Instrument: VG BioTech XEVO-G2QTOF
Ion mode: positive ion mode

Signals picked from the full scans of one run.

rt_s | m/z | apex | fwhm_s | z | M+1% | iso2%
260 | 450.126 | 2.0e2 | 5 | - | - | -
260 | 451.108 | 1.6e2 | 4 | - | - | -
260 | 668.241 | 1.3e2 | 6 | - | - | -
260 | 184.987 | 1.2e2 | 7 | - | - | -
260 | 171.145 | 1.1e2 | 6 | - | - | -
260 | 159.965 | 1.0e2 | 8 | - | - | -
262 | 483.210 | 2.9e2 | 7 | 1 | 41 | -
262 | 484.202 | 1.5e2 | 8 | - | - | -
262 | 424.118 | 2.9e2 | 1 | - | - | -
262 | 622.243 | 2.1e2 | 3 | - | - | -
262 | 173.133 | 1.4e2 | 4 | - | - | -
262 | 566.149 | 1.0e2 | 4 | - | - | -
263 | 405.124 | 2.8e2 | 3 | - | - | -
263 | 416.268 | 2.5e2 | 5 | - | - | -
263 | 192.143 | 2.4e2 | 6 | - | - | -
263 | 599.217 | 1.2e2 | 3 | - | - | -
263 | 181.121 | 1.1e2 | 13 | - | - | -
263 | 188.954 | 1.1e2 | 17 | - | - | -
263 | 130.965 | 3.3e2 | 20 | - | - | -
263 | 636.235 | 2.3e2 | 3 | - | - | -
263 | 705.229 | 2.2e2 | 4 | - | - | -
263 | 652.246 | 2.2e2 | 6 | - | - | -
263 | 125.097 | 1.3e2 | 9 | - | - | -
264 | 186.957 | 3.1e2 | 9 | - | - | -
264 | 580.188 | 2.3e2 | 3 | - | - | -
264 | 163.043 | 2.2e2 | 6 | - | - | -
264 | 112.018 | 2.1e2 | 5 | - | - | -
264 | 416.261 | 2.1e2 | 1 | - | - | -
264 | 627.175 | 2.0e2 | 1 | - | - | -
264 | 89.507 | 1.2e2 | 7 | - | - | -
264 | 595.187 | 1.1e2 | 3 | - | - | -
264 | 110.020 | 2.9e2 | 3 | - | - | -
264 | 563.189 | 2.3e2 | 4 | - | - | -
264 | 652.232 | 1.8e2 | 2 | - | - | -
264 | 102.034 | 1.7e2 | 1 | - | - | -
264 | 578.274 | 1.6e2 | 2 | - | - | -
265 | 355.096 | 1.6e2 | 8 | - | - | -
265 | 637.240 | 1.0e2 | 2 | - | - | -
265 | 142.124 | 1.6e2 | 4 | - | - | -
266 | 1019.404 | 2.6e2 | 2 | 1 | 49 | -
266 | 931.170 | 2.3e2 | 6 | - | - | -
266 | 210.153 | 1.7e2 | 8 | - | - | -
266 | 171.151 | 1.1e2 | 16 | - | - | -
266 | 607.247 | 1.1e2 | 7 | - | - | -
266 | 744.737 | 4.1e2 | 5 | - | - | -
266 | 607.149 | 1.3e2 | 7 | - | - | -
267 | 817.257 | 2.3e2 | 5 | - | - | -
267 | 651.233 | 2.2e2 | 7 | - | - | -
267 | 930.926 | 2.2e2 | 5 | 2 | 88 | -
267 | 141.960 | 1.3e2 | 7 | - | - | -
267 | 583.224 | 3.1e2 | 7 | - | - | -
267 | 930.661 | 2.3e2 | 5 | - | - | -
267 | 930.937 | 1.5e2 | 7 | 2 | 126 | -
267 | 818.286 | 1.1e2 | 4 | - | - | -
267 | 184.982 | 1.1e2 | 11 | - | - | -
267 | 509.185 | 1.1e2 | 4 | - | - | -
268 | 293.626 | 3.4e2 | 6 | - | - | -
268 | 182.984 | 1.9e2 | 12 | - | - | -
268 | 130.051 | 1.2e2 | 6 | - | - | -
270 | 285.632 | 2.6e2 | 6 | - | - | -
270 | 620.248 | 2.3e2 | 9 | - | - | -
270 | 607.275 | 1.9e2 | 6 | - | - | -
270 | 589.268 | 1.8e2 | 6 | - | - | -
270 | 680.247 | 1.7e2 | 7 | - | - | -
270 | 677.257 | 1.3e2 | 6 | - | - | -
270 | 439.241 | 1.1e2 | 8 | - | - | -
270 | 225.144 | 1.1e2 | 7 | - | - | -
271 | 638.253 | 3.2e2 | 4 | - | - | -
271 | 527.192 | 1.2e2 | 7 | - | - | -
272 | 211.168 | 3.4e2 | 3 | - | - | -
272 | 173.132 | 2.2e2 | 9 | - | - | -
272 | 653.248 | 1.6e2 | 6 | - | - | -
272 | 121.100 | 1.2e2 | 5 | - | - | -
273 | 160.097 | 1.0e2 | 4 | - | - | -
274 | 629.156 | 1.4e2 | 6 | - | - | -
274 | 153.126 | 1.2e2 | 10 | - | - | -
275 | 169.976 | 3.0e2 | 9 | - | - | -
275 | 433.102 | 2.3e2 | 4 | - | - | -
275 | 677.247 | 2.2e2 | 6 | - | - | -
275 | 287.057 | 2.0e2 | 3 | - | - | -
275 | 579.201 | 1.7e2 | 6 | - | - | -
275 | 679.266 | 1.4e2 | 7 | - | - | -
275 | 816.251 | 1.0e2 | 6 | - | - | -
278 | 112.019 | 2.9e2 | 7 | - | - | -
278 | 359.151 | 2.0e2 | 5 | - | - | -
278 | 355.105 | 1.9e2 | 8 | - | - | -
278 | 184.985 | 1.7e2 | 7 | - | - | -
278 | 609.307 | 1.6e2 | 4 | - | - | -
278 | 527.185 | 1.2e2 | 7 | - | - | -
278 | 717.301 | 1.1e2 | 6 | - | - | -
278 | 625.150 | 3.1e2 | 5 | - | - | -
278 | 128.951 | 2.7e2 | 16 | - | - | -
278 | 112.017 | 2.3e2 | 12 | - | - | -
278 | 837.308 | 1.4e2 | 6 | - | - | -
279 | 588.265 | 2.2e2 | 6 | - | - | -
279 | 576.273 | 1.0e2 | 7 | - | - | -
279 | 588.256 | 3.1e2 | 3 | - | - | -
279 | 793.248 | 1.7e2 | 4 | - | - | -
279 | 119.086 | 1.5e2 | 4 | - | - | -
279 | 491.170 | 1.4e2 | 5 | - | - | -
279 | 154.986 | 1.2e2 | 5 | - | - | -
280 | 631.166 | 1.6e2 | 3 | - | - | -
280 | 235.130 | 1.1e2 | 9 | - | - | -
281 | 590.283 | 3.8e2 | 5 | - | - | -
281 | 171.993 | 1.9e2 | 19 | - | - | -
281 | 225.145 | 1.0e2 | 4 | - | - | -
281 | 606.273 | 3.5e2 | 4 | - | - | -
281 | 664.223 | 2.8e2 | 4 | - | - | -
281 | 663.241 | 1.4e2 | 2 | - | - | -
281 | 666.224 | 1.2e2 | 3 | - | - | -
282 | 606.244 | 1.4e2 | 2 | - | - | -
282 | 664.176 | 1.3e2 | 3 | - | - | -
282 | 142.122 | 1.1e2 | 4 | - | - | -
282 | 850.273 | 1.2e2 | 2 | - | - | -
283 | 186.953 | 2.1e2 | 1 | - | - | -
283 | 451.105 | 1.1e2 | 7 | - | - | -
283 | 816.266 | 3.2e2 | 3 | 1 | 46 | -
283 | 836.300 | 2.9e2 | 5 | - | - | -
283 | 527.191 | 2.4e2 | 3 | - | - | -
283 | 594.178 | 1.2e2 | 3 | - | - | -
283 | 645.169 | 2.8e2 | 2 | - | - | -
283 | 182.984 | 1.4e2 | 10 | - | - | -
283 | 501.192 | 1.4e2 | 5 | - | - | -
283 | 878.182 | 1.2e2 | 3 | - | - | -
284 | 627.166 | 2.7e2 | 2 | - | - | -
284 | 211.134 | 1.1e2 | 2 | - | - | -
284 | 509.176 | 2.9e2 | 6 | - | - | -
284 | 602.242 | 2.4e2 | 3 | - | - | -
284 | 169.977 | 2.3e2 | 7 | - | - | -
284 | 837.287 | 1.3e2 | 4 | - | - | -
284 | 611.188 | 1.1e2 | 2 | - | - | -
284 | 593.168 | 4.1e2 | 4 | - | - | -
284 | 835.265 | 3.9e2 | 2 | - | - | -
284 | 625.162 | 2.6e2 | 3 | - | - | -
284 | 529.184 | 2.3e2 | 2 | - | - | -
284 | 125.097 | 1.9e2 | 1 | - | - | -
284 | 439.192 | 1.8e2 | 7 | - | - | -
284 | 211.122 | 1.6e2 | 7 | - | - | -
285 | 545.199 | 2.8e2 | 2 | 1 | 40 | -
285 | 631.224 | 2.7e2 | 2 | - | - | -
285 | 191.141 | 2.4e2 | 5 | - | - | -
285 | 570.262 | 1.8e2 | 4 | - | - | -
285 | 877.580 | 1.6e2 | 7 | - | - | -
285 | 636.267 | 1.5e2 | 2 | - | - | -
285 | 529.200 | 1.5e2 | 3 | - | - | -
285 | 877.986 | 1.4e2 | 6 | - | - | -
285 | 738.354 | 1.4e2 | 6 | - | - | -
285 | 149.930 | 1.2e2 | 11 | - | - | -
285 | 565.195 | 3.4e2 | 4 | - | - | -
285 | 209.153 | 2.8e2 | 4 | - | - | -
285 | 513.213 | 2.7e2 | 2 | - | - | -
285 | 877.780 | 2.6e2 | 7 | - | - | -
285 | 645.195 | 2.5e2 | 6 | - | - | -
285 | 731.642 | 2.0e2 | 3 | - | - | -
285 | 878.375 | 1.8e2 | 9 | - | - | -
285 | 731.819 | 1.8e2 | 4 | - | - | -
285 | 903.296 | 1.5e2 | 3 | - | - | -
285 | 495.198 | 1.4e2 | 9 | - | - | -
285 | 588.245 | 1.0e2 | 4 | - | - | -
286 | 130.963 | 2.7e2 | 4 | - | - | -
286 | 1006.882 | 2.7e2 | 3 | - | - | -
286 | 171.996 | 1.9e2 | 6 | - | - | -
286 | 1006.657 | 1.5e2 | 6 | - | - | -
286 | 690.202 | 1.3e2 | 4 | - | - | -
286 | 633.234 | 1.3e2 | 6 | - | - | -
287 | 779.288 | 2.7e2 | 6 | - | - | -
287 | 878.585 | 2.5e2 | 5 | - | - | -
287 | 749.304 | 1.4e2 | 5 | - | - | -
287 | 821.270 | 1.4e2 | 5 | - | - | -
287 | 182.987 | 1.2e2 | 17 | - | - | -
287 | 157.999 | 1.2e2 | 12 | - | - | -
287 | 160.092 | 1.1e2 | 10 | - | - | -
287 | 128.948 | 2.1e2 | 5 | - | - | -
287 | 570.251 | 1.9e2 | 8 | - | - | -
287 | 664.202 | 1.7e2 | 3 | - | - | -
287 | 878.174 | 1.1e2 | 3 | - | - | -
288 | 604.253 | 3.0e2 | 4 | 1 | 30 | -
288 | 780.285 | 3.0e2 | 5 | - | - | -
288 | 528.191 | 1.4e2 | 7 | - | - | -
289 | 648.278 | 1.6e2 | 8 | - | - | -
289 | 749.280 | 1.6e2 | 6 | - | - | -
289 | 1097.212 | 1.4e2 | 7 | - | - | -
290 | 765.283 | 2.2e2 | 4 | - | - | -
290 | 663.273 | 1.4e2 | 4 | - | - | -
291 | 142.123 | 1.7e2 | 3 | - | - | -
291 | 837.295 | 3.4e2 | 5 | - | - | -
291 | 207.158 | 2.4e2 | 6 | - | - | -
292 | 112.016 | 2.6e2 | 7 | - | - | -
292 | 679.258 | 1.3e2 | 2 | - | - | -
292 | 602.244 | 2.2e2 | 4 | - | - | -
292 | 634.245 | 1.3e2 | 6 | - | - | -
293 | 209.153 | 1.8e2 | 4 | - | - | -
293 | 763.278 | 1.6e2 | 5 | - | - | -
295 | 609.188 | 3.1e2 | 5 | - | - | -
295 | 513.206 | 1.6e2 | 8 | - | - | -
295 | 355.101 | 1.5e2 | 9 | - | - | -
295 | 483.198 | 2.4e2 | 2 | - | - | -
296 | 546.202 | 2.5e2 | 5 | 1 | 29 | -
296 | 169.976 | 2.3e2 | 4 | - | - | -
296 | 593.181 | 2.1e2 | 4 | - | - | -
